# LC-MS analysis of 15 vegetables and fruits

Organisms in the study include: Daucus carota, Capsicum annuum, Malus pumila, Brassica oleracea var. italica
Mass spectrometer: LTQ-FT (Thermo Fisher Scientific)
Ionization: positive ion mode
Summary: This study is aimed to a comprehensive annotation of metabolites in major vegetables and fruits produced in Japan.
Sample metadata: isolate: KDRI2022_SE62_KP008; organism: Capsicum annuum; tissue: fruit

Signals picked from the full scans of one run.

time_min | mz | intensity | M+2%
59.50 | 415.267 | 5.5e4 | -
59.50 | 613.694 | 5.3e4 | -
59.50 | 1335.760 | 4.4e4 | -
59.50 | 845.075 | 4.2e4 | -
59.50 | 541.311 | 3.3e4 | -
59.50 | 431.234 | 2.2e4 | -
59.55 | 1042.938 | 9.6e4 | -
59.55 | 1024.611 | 2.9e4 | -
59.59 | 603.264 | 1.8e5 | -
59.59 | 271.242 | 1.4e5 | -
59.59 | 414.271 | 1.2e5 | -
59.59 | 457.207 | 1.1e5 | -
59.59 | 1438.764 | 7.3e4 | -
59.59 | 991.614 | 5.9e4 | -
59.59 | 969.433 | 4.8e4 | -
59.59 | 867.589 | 4.2e4 | -
59.59 | 1311.538 | 4.0e4 | -
59.59 | 1439.722 | 3.6e4 | -
59.59 | 1049.929 | 3.2e4 | -
59.59 | 327.232 | 2.6e4 | -
59.64 | 1149.497 | 2.2e5 | -
59.64 | 1167.506 | 2.2e5 | 25
59.64 | 1011.631 | 2.0e5 | -
59.64 | 1455.749 | 1.7e5 | 24
59.64 | 1030.643 | 9.5e4 | -
59.64 | 721.381 | 9.4e4 | -
59.64 | 1309.696 | 7.7e4 | -
59.64 | 559.326 | 7.7e4 | -
59.64 | 285.221 | 4.9e4 | -
59.64 | 1275.683 | 3.3e4 | -
59.64 | 255.210 | 3.0e4 | -
59.75 | 1050.423 | 1.4e5 | -
59.75 | 1021.432 | 1.2e5 | -
59.75 | 1006.455 | 7.4e4 | -
59.75 | 1165.336 | 3.6e4 | -
59.81 | 733.503 | 1.0e5 | -
59.81 | 501.269 | 9.0e4 | -
59.81 | 1041.627 | 2.6e4 | -
59.88 | 839.228 | 1.8e5 | -
59.88 | 1001.285 | 1.3e5 | -
59.88 | 659.165 | 1.2e5 | -
59.88 | 821.218 | 1.0e5 | -
59.88 | 641.154 | 5.7e4 | -
59.88 | 1163.330 | 5.4e4 | -
59.88 | 573.464 | 3.8e4 | -
59.88 | 821.368 | 1.9e4 | -
59.91 | 753.230 | 2.5e5 | -
59.91 | 893.401 | 2.5e5 | -
59.91 | 290.087 | 2.2e5 | -
59.91 | 713.337 | 1.7e5 | -
59.91 | 249.060 | 1.7e5 | -
59.91 | 875.390 | 1.6e5 | 16
59.91 | 608.203 | 1.4e5 | -
59.91 | 551.285 | 1.1e5 | -
59.91 | 731.346 | 1.1e5 | -
59.91 | 375.092 | 1.1e5 | -
59.91 | 915.378 | 1.1e5 | -
59.91 | 880.571 | 6.6e4 | -
59.91 | 429.124 | 6.3e4 | -
59.91 | 452.139 | 6.0e4 | -
59.91 | 735.218 | 5.0e4 | -
59.91 | 231.050 | 4.9e4 | -
59.91 | 555.155 | 4.6e4 | -
59.91 | 912.878 | 4.6e4 | -
59.91 | 465.282 | 4.0e4 | -
59.91 | 483.258 | 3.7e4 | -
59.91 | 470.150 | 3.5e4 | -
59.91 | 501.176 | 2.8e4 | -
59.95 | 771.239 | 1.6e5 | -
59.95 | 947.320 | 1.3e5 | 19
59.95 | 935.465 | 6.5e4 | -
59.95 | 933.287 | 5.0e4 | -
59.95 | 629.124 | 4.4e4 | -
59.95 | 771.383 | 4.3e4 | -
59.95 | 1007.593 | 4.1e4 | -
59.95 | 489.181 | 4.1e4 | -
59.95 | 1321.530 | 3.5e4 | -
59.95 | 946.311 | 3.3e4 | -
59.95 | 533.271 | 2.3e4 | -
59.95 | 1059.613 | 2.2e4 | -
59.95 | 391.284 | 2.1e4 | -
60.00 | 1385.742 | 1.2e5 | -
60.00 | 917.450 | 1.0e5 | -
60.00 | 899.426 | 6.1e4 | -
60.00 | 753.367 | 4.5e4 | -
60.00 | 926.909 | 3.9e4 | -
60.04 | 602.316 | 1.1e5 | -
60.04 | 934.397 | 6.6e4 | -
60.04 | 712.269 | 3.9e4 | -
60.04 | 873.488 | 2.2e4 | -
60.04 | 613.360 | 2.0e4 | -
60.08 | 711.323 | 3.7e4 | -
60.08 | 831.400 | 3.0e4 | -
60.08 | 757.401 | 2.2e4 | -
60.13 | 1050.428 | 5.8e4 | -
60.19 | 757.386 | 2.1e4 | -
60.22 | 969.409 | 1.3e5 | -
60.22 | 978.398 | 1.2e5 | -
60.22 | 467.076 | 2.3e4 | -
60.26 | 497.113 | 1.7e5 | -
60.26 | 1205.684 | 1.0e5 | -
60.26 | 876.393 | 8.0e4 | -
60.26 | 695.186 | 6.3e4 | -
60.26 | 597.362 | 5.6e4 | -
60.26 | 613.691 | 5.2e4 | -
60.26 | 515.121 | 3.4e4 | -
60.26 | 678.189 | 2.6e4 | -
60.26 | 822.221 | 1.9e4 | -
60.30 | 717.508 | 2.6e5 | -
60.30 | 858.376 | 2.5e5 | -
60.30 | 677.317 | 2.3e5 | -
60.30 | 695.328 | 1.7e5 | -
60.30 | 699.497 | 1.4e5 | -
60.30 | 479.103 | 1.2e5 | -
60.30 | 737.374 | 1.2e5 | -
60.30 | 677.175 | 1.0e5 | -
60.30 | 845.554 | 1.0e5 | -
60.30 | 395.118 | 1.0e5 | -
60.30 | 1165.497 | 1.0e5 | -
60.30 | 821.359 | 9.4e4 | -
60.30 | 735.518 | 9.2e4 | -
60.30 | 817.260 | 8.9e4 | -
60.30 | 1007.606 | 8.9e4 | -
60.30 | 591.316 | 8.8e4 | -
60.30 | 1453.735 | 8.1e4 | -
60.30 | 271.242 | 7.8e4 | -
60.30 | 659.311 | 7.7e4 | -
60.30 | 1147.478 | 7.2e4 | -
60.30 | 1060.656 | 6.7e4 | -
60.30 | 1291.681 | 6.3e4 | -
60.30 | 721.242 | 6.2e4 | -
60.30 | 756.390 | 6.1e4 | -
60.30 | 861.551 | 5.5e4 | -
60.30 | 787.356 | 5.0e4 | -
60.30 | 964.826 | 4.9e4 | -
60.30 | 641.298 | 4.8e4 | -
60.30 | 411.252 | 4.8e4 | -
60.30 | 1303.496 | 4.8e4 | -
60.30 | 538.142 | 4.3e4 | -
60.30 | 557.313 | 4.1e4 | -
60.30 | 613.686 | 3.9e4 | -
60.30 | 989.593 | 3.5e4 | -
60.30 | 1024.490 | 3.4e4 | -
60.30 | 1061.642 | 3.4e4 | -
60.30 | 719.365 | 2.9e4 | -
60.30 | 343.265 | 2.9e4 | -
60.30 | 822.340 | 2.9e4 | -
60.30 | 611.607 | 1.8e4 | -
60.34 | 977.393 | 2.0e5 | -
60.34 | 823.370 | 1.7e5 | -
60.34 | 1183.503 | 1.1e5 | -
60.34 | 609.327 | 8.7e4 | -
60.34 | 1206.682 | 7.4e4 | -
60.34 | 1187.673 | 6.0e4 | -
60.34 | 557.171 | 6.0e4 | -
60.34 | 671.199 | 5.2e4 | -
60.34 | 1166.491 | 4.4e4 | -
60.34 | 1309.698 | 4.1e4 | -
60.34 | 1449.568 | 4.1e4 | -
60.34 | 445.258 | 4.0e4 | -
60.34 | 1325.676 | 3.6e4 | -
60.34 | 417.300 | 3.0e4 | -
60.34 | 823.232 | 2.9e4 | -
60.38 | 839.238 | 1.5e5 | -
60.38 | 969.909 | 1.0e5 | -
60.38 | 614.739 | 8.5e4 | -
60.38 | 1041.613 | 5.6e4 | -
60.38 | 1037.449 | 3.9e4 | -
60.38 | 874.262 | 3.5e4 | -
60.38 | 1455.753 | 2.9e4 | -
60.38 | 962.427 | 2.4e4 | -
60.41 | 1019.301 | 1.3e5 | -
60.41 | 735.381 | 7.0e4 | -
60.41 | 417.265 | 2.9e4 | -
60.45 | 573.166 | 6.1e4 | -
60.45 | 457.207 | 5.7e4 | -
60.45 | 713.334 | 3.2e4 | -
60.45 | 893.407 | 2.4e4 | -
60.48 | 663.320 | 8.5e4 | -
60.48 | 501.269 | 7.8e4 | -
60.48 | 603.264 | 3.9e4 | -
60.48 | 483.258 | 3.8e4 | -
60.48 | 722.398 | 2.4e4 | -
60.51 | 553.301 | 4.5e4 | -
60.51 | 1159.675 | 4.4e4 | -
60.51 | 831.400 | 3.0e4 | -
60.56 | 563.322 | 5.1e4 | -
60.56 | 1027.937 | 2.6e4 | -
60.61 | 1035.417 | 3.6e4 | -
60.61 | 516.283 | 1.9e4 | -
60.66 | 1059.620 | 2.8e4 | -
60.66 | 463.266 | 1.9e4 | -
60.70 | 653.279 | 6.0e4 | -
60.70 | 762.354 | 5.0e4 | -
60.70 | 745.324 | 4.1e4 | -
60.70 | 1022.463 | 2.8e4 | -
60.70 | 847.289 | 2.7e4 | -
60.70 | 1171.692 | 2.3e4 | -
60.70 | 964.421 | 2.3e4 | -
60.70 | 491.226 | 1.9e4 | -
60.75 | 693.316 | 3.0e4 | -
60.79 | 711.322 | 3.2e4 | -
60.79 | 880.575 | 2.6e4 | -
60.83 | 561.175 | 3.1e4 | -
60.83 | 319.227 | 2.1e4 | -
60.87 | 757.393 | 4.6e4 | -
60.87 | 1011.619 | 2.9e4 | -
60.92 | 920.449 | 6.5e4 | -
60.92 | 301.216 | 3.7e4 | -
60.92 | 516.312 | 3.3e4 | -
60.92 | 847.057 | 2.1e4 | -
60.97 | 901.442 | 2.0e5 | -
60.97 | 1007.426 | 1.9e5 | -
60.97 | 1081.506 | 1.4e5 | -
60.97 | 771.240 | 1.2e5 | -
60.97 | 1063.494 | 1.2e5 | 26
60.97 | 651.234 | 7.4e4 | -
60.97 | 915.277 | 6.8e4 | -
60.97 | 1037.457 | 6.5e4 | -
60.97 | 917.433 | 6.1e4 | -
60.97 | 1072.493 | 5.4e4 | -
60.97 | 633.224 | 5.0e4 | -
60.97 | 487.166 | 3.5e4 | -
60.97 | 1006.920 | 3.4e4 | -
60.97 | 959.679 | 2.7e4 | -
61.02 | 609.341 | 2.4e5 | 12
61.02 | 755.384 | 1.9e5 | -
61.02 | 919.452 | 1.6e5 | 17
61.02 | 999.437 | 1.2e5 | -
61.02 | 1369.757 | 9.9e4 | 41
61.02 | 753.229 | 9.8e4 | -
61.02 | 857.385 | 7.0e4 | -
61.02 | 814.204 | 5.9e4 | -
61.02 | 489.180 | 4.7e4 | -
61.02 | 1191.700 | 4.5e4 | -
61.02 | 505.176 | 2.6e4 | -
61.02 | 198.185 | 2.4e4 | -
61.02 | 735.216 | 2.3e4 | -
61.02 | 876.393 | 1.8e4 | -
61.06 | 1351.742 | 5.7e4 | -
61.06 | 773.395 | 5.6e4 | -
61.06 | 471.171 | 2.6e4 | -
61.14 | 608.203 | 1.5e5 | -
61.22 | 1001.286 | 4.5e4 | -
61.22 | 1049.927 | 3.1e4 | -
61.22 | 327.271 | 1.8e4 | -
61.26 | 865.581 | 1.8e5 | 24
61.26 | 677.019 | 1.2e5 | -
61.26 | 1455.753 | 1.1e5 | 40
61.26 | 719.225 | 8.4e4 | -
61.26 | 597.363 | 8.1e4 | -
61.26 | 843.093 | 7.5e4 | -
61.26 | 393.102 | 5.8e4 | -
61.26 | 697.342 | 5.6e4 | -
61.26 | 964.825 | 5.6e4 | -
61.26 | 962.241 | 5.1e4 | -
61.26 | 840.221 | 4.9e4 | -
61.26 | 613.690 | 4.4e4 | -
61.26 | 1023.469 | 4.4e4 | -
61.26 | 615.790 | 4.1e4 | -
61.26 | 670.708 | 3.6e4 | -
61.26 | 562.948 | 3.1e4 | -
61.26 | 1330.562 | 2.8e4 | -
61.26 | 880.555 | 2.5e4 | -
61.31 | 823.374 | 2.6e5 | -
61.31 | 739.389 | 2.4e5 | 18
61.31 | 1009.623 | 2.1e5 | 24
61.31 | 863.566 | 1.9e5 | -
61.31 | 1021.437 | 1.9e5 | -
61.31 | 1003.431 | 1.6e5 | -
61.31 | 449.289 | 1.4e5 | -
61.31 | 825.387 | 1.2e5 | -
61.31 | 673.219 | 1.1e5 | -
61.31 | 395.118 | 1.1e5 | -
61.31 | 1043.599 | 1.0e5 | -
61.31 | 643.309 | 9.9e4 | -
61.31 | 661.322 | 9.9e4 | 80
61.31 | 271.242 | 9.3e4 | -
61.31 | 614.738 | 9.0e4 | -
61.31 | 557.170 | 8.6e4 | -
61.31 | 750.202 | 7.6e4 | -
61.31 | 677.176 | 7.4e4 | -
61.31 | 249.060 | 7.0e4 | -
61.31 | 573.166 | 6.4e4 | -
61.31 | 805.363 | 6.1e4 | -
61.31 | 1059.623 | 5.8e4 | -
61.31 | 610.568 | 4.8e4 | -
61.31 | 1060.642 | 4.8e4 | -
61.31 | 721.376 | 4.4e4 | -
61.31 | 683.509 | 4.4e4 | -
61.31 | 541.317 | 4.3e4 | -
61.31 | 695.187 | 4.1e4 | -
61.31 | 1309.675 | 4.1e4 | -
61.31 | 451.304 | 3.8e4 | -
61.31 | 369.243 | 3.6e4 | -
61.31 | 1040.497 | 3.5e4 | -
61.31 | 441.985 | 3.2e4 | -
61.31 | 538.144 | 2.7e4 | -
61.31 | 846.074 | 2.7e4 | -
61.31 | 881.277 | 2.7e4 | -
61.31 | 845.059 | 2.6e4 | -
61.31 | 359.097 | 2.5e4 | -
61.31 | 447.150 | 2.5e4 | -
61.37 | 1149.497 | 2.5e5 | -
61.37 | 497.113 | 1.2e5 | -
61.37 | 559.326 | 1.2e5 | -
61.37 | 861.547 | 1.1e5 | -
61.37 | 395.258 | 1.1e5 | -
61.37 | 659.166 | 9.7e4 | -
61.37 | 969.428 | 8.8e4 | -
61.37 | 479.103 | 8.6e4 | -
61.37 | 612.645 | 7.4e4 | -
61.37 | 290.087 | 7.2e4 | -
61.37 | 748.641 | 6.3e4 | -
61.37 | 285.221 | 6.2e4 | -
61.37 | 1041.611 | 5.8e4 | -
61.37 | 862.545 | 5.7e4 | -
61.37 | 721.243 | 5.5e4 | -
61.37 | 951.430 | 5.5e4 | -
61.37 | 1437.748 | 5.2e4 | -
61.37 | 991.612 | 4.9e4 | -
61.37 | 840.246 | 3.8e4 | -
61.37 | 759.415 | 3.8e4 | -
61.37 | 641.154 | 3.8e4 | -
61.37 | 683.495 | 3.5e4 | -
61.37 | 417.299 | 3.3e4 | -
61.37 | 807.382 | 3.3e4 | -
61.37 | 703.372 | 3.1e4 | -
61.37 | 431.235 | 2.1e4 | -
61.41 | 839.225 | 1.4e5 | -
61.41 | 592.177 | 6.3e4 | -
61.41 | 821.216 | 6.1e4 | -
61.41 | 1275.666 | 3.7e4 | -
61.41 | 447.155 | 3.1e4 | -
61.41 | 375.092 | 2.3e4 | -
61.41 | 1173.712 | 2.3e4 | -
61.41 | 355.229 | 2.1e4 | -
61.45 | 1171.673 | 4.7e4 | -
61.49 | 1050.423 | 2.2e5 | -
61.49 | 1042.444 | 1.5e5 | -
61.52 | 1049.916 | 5.1e4 | -
61.52 | 1043.944 | 3.8e4 | -
61.52 | 1035.440 | 2.4e4 | -
61.71 | 693.314 | 2.2e4 | -
61.79 | 695.330 | 1.9e4 | -
61.85 | 659.270 | 4.1e4 | -
61.89 | 764.376 | 2.1e4 | -
61.93 | 348.274 | 8.2e4 | -
61.96 | 627.337 | 4.0e4 | -
61.96 | 1171.683 | 4.0e4 | -
61.96 | 920.439 | 3.0e4 | -
61.96 | 303.231 | 2.5e4 | -
62.01 | 926.396 | 2.4e5 | -
62.01 | 918.410 | 1.5e5 | -
62.01 | 771.239 | 1.1e5 | -
62.01 | 901.442 | 1.0e5 | -
62.01 | 662.374 | 9.7e4 | -
62.01 | 302.175 | 9.6e4 | -
62.01 | 937.464 | 6.4e4 | -
62.01 | 753.229 | 5.3e4 | -
62.01 | 489.182 | 4.3e4 | -
62.01 | 883.433 | 3.9e4 | -
62.01 | 911.420 | 3.0e4 | -
62.01 | 964.822 | 3.0e4 | -
62.01 | 866.584 | 2.9e4 | -
62.01 | 1063.499 | 2.8e4 | -
62.01 | 579.345 | 2.8e4 | -
62.01 | 971.564 | 2.1e4 | -
62.01 | 737.374 | 2.0e4 | -
62.01 | 465.283 | 2.0e4 | -
62.01 | 1333.748 | 1.8e4 | -
62.06 | 1369.757 | 2.3e5 | 35
62.06 | 1351.741 | 1.0e5 | 37
62.06 | 925.896 | 8.3e4 | -
62.06 | 1083.519 | 4.4e4 | -
62.06 | 461.253 | 3.5e4 | -
62.06 | 1205.691 | 2.6e4 | -
62.06 | 897.574 | 1.9e4 | -
62.06 | 1081.506 | 1.8e4 | -
62.10 | 1021.448 | 3.0e4 | -
62.10 | 313.237 | 2.1e4 | -
62.10 | 910.415 | 2.0e4 | -
62.10 | 246.152 | 2.0e4 | -
62.10 | 985.424 | 1.8e4 | -
62.18 | 688.318 | 1.5e5 | -
62.18 | 520.214 | 3.7e4 | -
62.18 | 335.060 | 2.2e4 | -
62.18 | 295.226 | 2.1e4 | -
62.35 | 961.912 | 1.5e5 | -
62.35 | 671.958 | 3.4e4 | -
62.35 | 954.921 | 2.2e4 | -
62.39 | 446.150 | 2.3e5 | -
62.39 | 677.177 | 7.1e4 | -
62.39 | 778.383 | 6.6e4 | -
62.39 | 991.617 | 4.9e4 | -
62.39 | 874.273 | 4.2e4 | -
62.39 | 557.171 | 3.8e4 | -
62.39 | 290.086 | 3.8e4 | -
62.39 | 301.216 | 2.0e4 | -
62.39 | 643.302 | 1.9e4 | -
